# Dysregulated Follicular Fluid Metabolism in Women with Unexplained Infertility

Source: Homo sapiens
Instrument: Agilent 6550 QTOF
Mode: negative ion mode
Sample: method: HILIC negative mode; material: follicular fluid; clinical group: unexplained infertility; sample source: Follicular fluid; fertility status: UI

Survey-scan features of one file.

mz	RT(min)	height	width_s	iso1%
204.0848	19.66	7.1e2	41	-
281.0694	19.66	6.4e2	70	-
202.1078	19.66	3.4e2	6	-
317.8307	19.67	3.3e2	18	-
154.9592	19.69	7.3e2	27	-
165.8412	19.69	6.0e2	17	-
304.0547	19.71	8.8e2	33	-
312.8825	19.71	6.4e2	23	-
181.8976	19.71	6.1e2	42	-
217.8534	19.71	5.6e2	4	-
171.0183	19.71	4.0e2	16	-
248.9752	19.72	4.0e2	6	-
220.8460	19.74	5.7e2	9	-
152.8841	19.74	3.7e2	16	-
365.0216	19.76	6.2e2	60	-
363.0058	19.76	4.1e2	23	-
131.8894	19.76	4.1e2	23	-
230.9554	19.79	6.5e2	78	-
610.0578	19.79	4.0e2	28	-
136.9115	19.79	3.7e2	9	-
200.9204	19.82	7.4e2	34	-
158.9514	19.82	3.9e2	22	-
256.8232	19.82	3.5e2	21	-
189.8704	19.82	3.4e2	10	-
208.8410	19.86	3.7e2	6	-
184.9504	19.87	6.0e2	28	-
249.0379	19.87	4.5e2	35	-
120.9374	19.89	4.7e2	30	-
170.8917	19.89	4.7e2	12	-
208.8673	19.89	3.5e2	19	-
141.8692	19.91	1.1e3	116	-
306.0754	19.91	9.5e2	35	-
206.9731	19.91	5.8e2	14	-
202.1047	19.91	3.4e2	14	-
132.8851	19.92	1.2e3	101	-
217.8492	19.92	6.7e2	18	-
204.8257	19.92	3.9e2	32	-
182.9876	19.92	3.8e2	23	-
202.8022	19.94	7.9e2	22	-
131.8901	19.94	4.9e2	17	-
186.8732	19.96	7.0e2	56	-
248.9740	19.99	3.8e2	13	-
365.0534	19.99	3.6e2	9	-
174.0398	20.02	3.3e2	11	-
220.9230	20.02	3.0e2	9	-
143.8837	20.04	8.4e2	25	-
156.9241	20.04	6.7e2	21	-
339.0172	20.08	3.8e2	19	-
313.0799	20.08	3.0e2	15	-
263.8507	20.08	2.9e2	13	-
135.9016	20.11	7.3e2	11	-
206.8686	20.11	6.3e2	25	-
204.0811	20.11	4.8e2	12	-
150.8863	20.13	4.8e2	38	-
196.9111	20.14	5.6e2	14	-
209.8327	20.21	9.5e2	69	-
228.9601	20.21	7.0e2	33	-
183.9142	20.21	5.1e2	10	-
185.8749	20.21	4.7e2	22	-
339.0091	20.21	3.7e2	11	-
165.8396	20.23	6.5e2	64	-
144.9679	20.23	4.8e2	16	-
222.8438	20.23	4.6e2	8	-
152.8824	20.24	2.7e2	6	-
198.9071	20.26	5.3e2	13	-
265.8468	20.26	5.0e2	8	-
116.9956	20.26	3.2e2	18	-
319.0214	20.29	4.7e2	39	-
306.9383	20.29	4.4e2	56	-
317.8322	20.31	3.9e2	9	-
132.9956	20.33	8.6e2	30	-
312.8830	20.33	5.2e2	8	-
170.9879	20.33	4.3e2	22	-
260.7859	20.33	3.9e2	10	-
215.8680	20.34	1.1e3	68	-
182.9547	20.34	6.9e2	76	-
112.9037	20.34	3.0e2	9	-
220.8483	20.38	5.6e2	11	-
131.8898	20.38	4.8e2	20	-
249.0387	20.38	4.6e2	17	-
318.0517	20.38	3.9e2	15	-
217.8640	20.41	6.4e2	24	-
129.8923	20.41	5.1e2	36	-
206.9729	20.41	4.7e2	20	-
146.9630	20.41	4.2e2	11	-
270.7979	20.41	3.0e2	10	-
158.8922	20.43	7.2e2	43	-
255.2327	20.43	6.9e2	64	-
134.8934	20.43	6.7e2	75	-
138.9174	20.43	5.5e2	12	-
196.9101	20.43	5.4e2	25	-
247.0410	20.45	1.2e3	86	-
154.9721	20.45	5.6e2	10	-
610.0604	20.45	4.4e2	76	-
204.0848	20.45	4.4e2	21	-
262.7829	20.46	5.6e2	23	-
220.9273	20.46	5.2e2	23	-
339.0383	20.46	4.2e2	18	-
317.0573	20.48	1.0e3	53	30
135.9006	20.48	5.2e2	26	-
264.9916	20.48	4.7e2	33	-
208.8661	20.48	4.1e2	19	-
228.9616	20.50	7.1e2	27	-
279.8571	20.51	4.3e2	8	-
222.8458	20.53	4.3e2	10	-
185.8781	20.53	3.5e2	13	-
181.8991	20.55	5.5e2	11	-
263.8512	20.55	4.4e2	14	-
204.8258	20.55	3.9e2	29	-
267.8472	20.55	3.2e2	10	-
168.9474	20.58	1.2e3	33	-
156.9262	20.63	5.7e2	35	-
365.0249	20.63	5.1e2	11	-
304.0576	20.65	5.6e2	5	-
198.9391	20.65	3.9e2	9	-
283.2641	20.66	7.0e2	20	-
206.8698	20.66	5.2e2	16	-
181.8964	20.66	5.1e2	47	-
176.0449	20.66	4.0e2	15	-
248.9746	20.66	3.4e2	6	-
170.8931	20.68	5.3e2	23	-
361.0080	20.68	4.3e2	14	-
229.8704	20.68	3.3e2	15	-
182.9883	20.70	5.0e2	10	-
256.7685	20.70	3.8e2	26	-
145.9300	20.71	5.8e2	105	-
170.8712	20.71	3.8e2	11	-
317.8304	20.71	3.6e2	9	-
196.9412	20.73	7.2e2	13	-
131.8895	20.73	3.4e2	12	-
304.0551	20.77	5.1e2	54	-
318.0546	20.77	3.8e2	10	-
130.9664	20.81	5.4e2	73	-
312.8824	20.81	4.9e2	32	-
168.9455	20.82	9.9e2	11	-
249.0376	20.82	6.0e2	53	-
228.9583	20.82	4.8e2	23	-
150.8870	20.82	4.7e2	45	-
127.0027	20.82	3.7e2	23	-
165.8382	20.84	7.1e2	5	-
339.0391	20.84	4.7e2	21	-
120.9369	20.86	3.9e2	43	-
180.9716	20.87	8.2e2	28	-
265.8496	20.87	7.2e2	76	-
315.8337	20.87	5.4e2	23	-
262.7846	20.87	5.4e2	19	-
170.9455	20.89	7.9e2	36	-
230.8488	20.89	4.4e2	32	-
281.0710	20.89	3.7e2	6	-
246.9995	20.89	3.3e2	7	-
165.8415	20.92	6.8e2	22	-
176.8259	20.92	5.2e2	66	-
156.9561	20.92	3.5e2	14	-
203.8453	20.94	2.5e2	9	-
173.8300	20.98	5.8e2	57	-
229.8754	20.98	5.5e2	30	-
171.0195	20.98	3.6e2	30	-
417.6434	21.00	6.1e2	30	-
230.9569	21.00	4.6e2	8	-
144.9665	21.00	4.0e2	14	-
200.9202	21.02	6.6e2	10	-
312.8814	21.02	4.8e2	70	-
163.0025	21.02	4.2e2	54	-
341.0138	21.02	3.0e2	11	-
247.0407	21.03	1.2e3	93	-
110.9079	21.03	7.9e2	61	-
228.9606	21.03	7.1e2	36	-
116.9954	21.03	4.4e2	21	-
306.9394	21.05	4.8e2	8	-
156.9227	21.05	4.2e2	10	-
186.9147	21.07	3.6e2	22	-
151.9199	21.07	3.5e2	19	-
611.1464	21.07	3.4e2	21	-
217.8493	21.08	6.0e2	15	-
256.7692	21.08	3.9e2	14	-
172.9258	21.08	3.8e2	16	-
225.8984	21.08	3.3e2	9	-
129.8924	21.08	3.2e2	7	-
361.0109	21.10	4.1e2	23	-
218.9319	21.10	4.1e2	11	-
150.8590	21.13	6.6e2	19	-
207.9312	21.13	6.2e2	133	-
315.8322	21.13	5.2e2	6	-
198.9505	21.13	4.8e2	10	-
126.9037	21.17	4.7e2	11	-
158.9198	21.17	4.5e2	29	-
317.8312	21.17	4.1e2	25	-
198.9416	21.17	3.7e2	12	-
279.8576	21.17	3.2e2	5	-
171.8314	21.19	1.0e3	105	-
230.9552	21.21	9.8e2	36	-
152.9777	21.21	7.3e2	45	-
283.2644	21.21	6.3e2	22	-
181.8985	21.22	6.0e2	10	-
116.0494	21.24	9.2e2	36	-
246.9262	21.24	6.5e2	161	-
222.8422	21.24	5.6e2	45	-
148.9493	21.24	5.4e2	75	-
202.8014	21.26	6.1e2	24	-
356.9905	21.26	5.4e2	15	-
203.8418	21.26	5.1e2	19	-
204.8257	21.26	4.9e2	6	-
306.9391	21.26	3.7e2	26	-
150.8878	21.27	5.3e2	25	-
314.8790	21.27	4.3e2	34	-
315.8356	21.27	4.3e2	16	-
206.9701	21.29	5.9e2	17	-
112.9057	21.31	5.4e2	47	-
146.9394	21.31	4.1e2	14	-
181.8946	21.32	3.8e2	14	-
180.9743	21.36	9.3e2	27	-
184.9498	21.36	7.6e2	37	-
305.0437	21.36	5.6e2	13	-
156.9547	21.36	4.5e2	19	-
248.9741	21.38	4.4e2	44	-
268.7994	21.38	3.8e2	12	-
158.9542	21.40	4.6e2	12	-
222.8463	21.40	4.3e2	11	-
196.9098	21.41	9.7e2	67	-
144.9678	21.41	4.9e2	13	-
192.9912	21.41	4.6e2	11	-
186.8734	21.43	6.1e2	18	-
256.7680	21.43	4.3e2	20	-
163.0012	21.43	4.0e2	24	-
137.0243	21.43	3.6e2	16	-
220.8466	21.45	8.6e2	18	-
141.8689	21.46	1.1e3	76	-
120.9373	21.46	4.8e2	25	-
170.9891	21.46	4.5e2	12	-
217.8653	21.48	5.2e2	12	-
284.0663	21.48	3.4e2	16	-
122.0245	21.48	3.1e2	13	-
116.0348	21.50	1.2e3	55	-
409.6560	21.50	9.1e2	170	-
229.8747	21.50	5.4e2	35	-
189.8690	21.50	3.7e2	8	-
151.9185	21.50	3.5e2	9	-
176.8264	21.52	4.4e2	9	-
116.9953	21.52	3.5e2	10	-
202.8026	21.56	7.1e2	46	-
129.8926	21.57	3.4e2	23	-
152.9780	21.59	6.0e2	24	-
217.8511	21.61	4.8e2	17	-
200.9187	21.61	4.8e2	8	-
315.8315	21.62	6.1e2	14	-
356.9939	21.62	4.2e2	10	-
253.8270	21.62	3.2e2	15	-
217.8579	21.64	6.5e2	12	-
228.9590	21.64	5.9e2	20	-
183.9142	21.64	4.1e2	16	-
361.0085	21.64	3.4e2	13	-
284.0689	21.66	5.4e2	7	-
185.8771	21.66	5.0e2	31	-
126.9033	21.66	3.8e2	18	-
306.9346	21.66	3.7e2	7	-
264.9891	21.66	3.3e2	20	-
206.9716	21.67	5.8e2	18	-
206.8699	21.67	5.3e2	38	-
156.9558	21.67	4.4e2	36	-
256.7666	21.69	4.0e2	10	-
138.9200	21.71	9.5e2	124	-
208.8673	21.75	5.7e2	20	-
260.7862	21.75	4.3e2	15	-
143.8660	21.77	8.0e2	94	-
220.9282	21.77	3.8e2	17	-
258.8187	21.77	3.5e2	16	-
256.8212	21.77	3.2e2	7	-
170.9445	21.78	8.1e2	60	-
112.9053	21.78	5.8e2	24	-
222.8434	21.78	4.8e2	22	-
258.7649	21.78	3.4e2	5	-
204.8252	21.78	2.7e2	4	-
138.9184	21.80	7.5e2	7	-
305.0461	21.80	5.1e2	8	-
267.8479	21.80	4.5e2	16	-
304.0558	21.80	3.6e2	8	-
315.8344	21.82	5.2e2	13	-
121.0307	21.82	3.5e2	8	-
181.8973	21.84	6.7e2	11	-
200.9202	21.85	7.0e2	14	-
203.8412	21.85	5.0e2	13	-
246.9989	21.85	4.3e2	16	-
134.8935	21.87	5.2e2	26	-
279.8571	21.87	4.3e2	31	-
262.7836	21.90	5.6e2	7	-
186.9150	21.90	4.8e2	22	-
172.9254	21.90	3.4e2	12	-
314.8777	21.90	3.4e2	14	-
198.9039	21.95	5.9e2	27	-
228.8518	21.95	5.2e2	36	-
284.0676	21.95	4.7e2	17	-
129.8932	21.95	4.0e2	9	-
336.0650	21.95	3.2e2	12	-
152.8839	21.96	4.8e2	35	-
315.8309	21.96	4.7e2	22	-
186.8707	21.98	5.7e2	11	-
409.6560	22.00	7.2e2	37	-
154.9587	22.01	7.1e2	14	-
267.8478	22.03	3.9e2	17	-
116.0354	22.05	9.0e2	32	-
144.9666	22.05	6.7e2	73	-
110.9060	22.05	5.8e2	10	-
170.8929	22.05	5.7e2	77	-
206.8687	22.05	5.6e2	45	-
150.9472	22.05	4.1e2	17	-
126.9029	22.05	4.0e2	24	-
183.9126	22.05	3.8e2	21	-
146.9634	22.06	4.3e2	11	-
116.9959	22.06	3.5e2	13	-
317.8309	22.08	4.8e2	46	-
264.7823	22.08	4.7e2	30	-
283.2637	22.10	7.2e2	74	-
318.0554	22.14	1.1e3	33	-
171.8298	22.16	7.8e2	48	-
156.9249	22.17	7.1e2	16	-
121.0295	22.17	5.1e2	16	-
185.8753	22.19	5.5e2	12	-
170.9861	22.19	5.2e2	8	-
134.9873	22.19	4.4e2	15	-
260.7863	22.24	4.1e2	17	-
255.2325	22.26	6.9e2	17	-
258.7643	22.26	4.7e2	6	-
208.8669	22.26	3.9e2	6	-
268.7959	22.26	3.4e2	14	-
206.9727	22.27	8.0e2	30	-
265.8495	22.27	6.0e2	22	-
206.9391	22.27	5.7e2	15	-
279.8578	22.27	5.5e2	8	-
201.1033	22.27	5.2e2	23	-
172.9927	22.27	4.2e2	17	-
143.8666	22.29	7.3e2	47	-
132.9924	22.29	5.4e2	13	-
134.8927	22.29	4.8e2	14	-
217.8558	22.32	5.7e2	17	-
228.8514	22.32	4.7e2	37	-
481.0211	22.32	4.4e2	12	-
131.8891	22.32	4.2e2	56	-
184.9494	22.36	7.1e2	24	-
315.8348	22.36	5.5e2	11	-
170.9453	22.37	1.2e3	9	-
163.0019	22.37	5.7e2	21	-
204.8251	22.37	4.8e2	36	-
171.0175	22.37	4.0e2	7	-
356.9939	22.37	3.5e2	15	-
152.8836	22.37	3.2e2	9	-
143.8863	22.39	1.2e3	99	-
312.8833	22.39	4.5e2	24	-
220.9273	22.41	4.2e2	29	-
336.0657	22.41	3.4e2	19	-
126.9037	22.42	5.3e2	12	-
173.8288	22.42	4.6e2	31	-
202.7998	22.42	4.5e2	7	-
150.9481	22.42	4.0e2	13	-
314.8795	22.42	3.5e2	24	-
133.0140	22.42	3.2e2	8	-
172.9280	22.44	5.6e2	6	-
176.8258	22.46	5.2e2	52	-
170.9876	22.46	4.8e2	13	-
132.8853	22.47	1.2e3	12	-
165.8408	22.47	6.0e2	51	-
354.9922	22.47	3.6e2	10	-
207.0378	22.49	7.9e2	14	-
229.8740	22.53	7.2e2	41	-
156.9549	22.53	4.6e2	11	-
267.8491	22.53	4.1e2	15	-
152.8839	22.53	3.9e2	7	-
156.9255	22.56	4.6e2	13	-
112.9056	22.56	3.6e2	15	-
186.8742	22.58	8.0e2	36	-
220.8450	22.58	7.1e2	13	-
208.9349	22.58	3.2e2	9	-
263.8494	22.61	4.4e2	21	-
200.9165	22.63	5.6e2	19	-
127.0042	22.63	3.9e2	15	-
315.8314	22.64	4.9e2	23	-
246.9257	22.66	7.3e2	46	-
150.9812	22.66	4.0e2	25	-
134.8930	22.71	4.8e2	20	-
336.0667	22.71	4.8e2	10	-
228.8534	22.71	4.4e2	9	-
279.8557	22.73	4.4e2	30	-
183.9132	22.73	4.0e2	27	-
206.8696	22.74	5.0e2	36	-
151.9203	22.74	4.9e2	23	-
170.8940	22.74	4.8e2	7	-
208.8673	22.74	4.1e2	9	-
417.6428	22.74	3.8e2	6	-
143.8875	22.76	1.1e3	13	-
185.8773	22.76	5.1e2	36	-
263.8502	22.76	5.0e2	14	-
253.8267	22.76	3.7e2	20	-
267.8464	22.78	6.2e2	4	-
186.8748	22.78	5.1e2	8	-
201.1035	22.78	4.5e2	10	-
121.0293	22.78	4.4e2	26	-
176.8269	22.79	4.2e2	20	-
265.8469	22.83	6.4e2	7	-
155.8682	22.83	3.6e2	9	-
168.9462	22.84	1.3e3	11	-
163.0033	22.84	4.3e2	8	-
192.9917	22.86	3.8e2	8	-
254.7707	22.86	3.6e2	10	-
186.9155	22.88	3.5e2	11	-
265.8501	22.91	6.5e2	7	-
156.9558	22.91	4.7e2	14	-
306.9378	22.91	4.6e2	65	-
206.9385	22.93	4.1e2	8	-
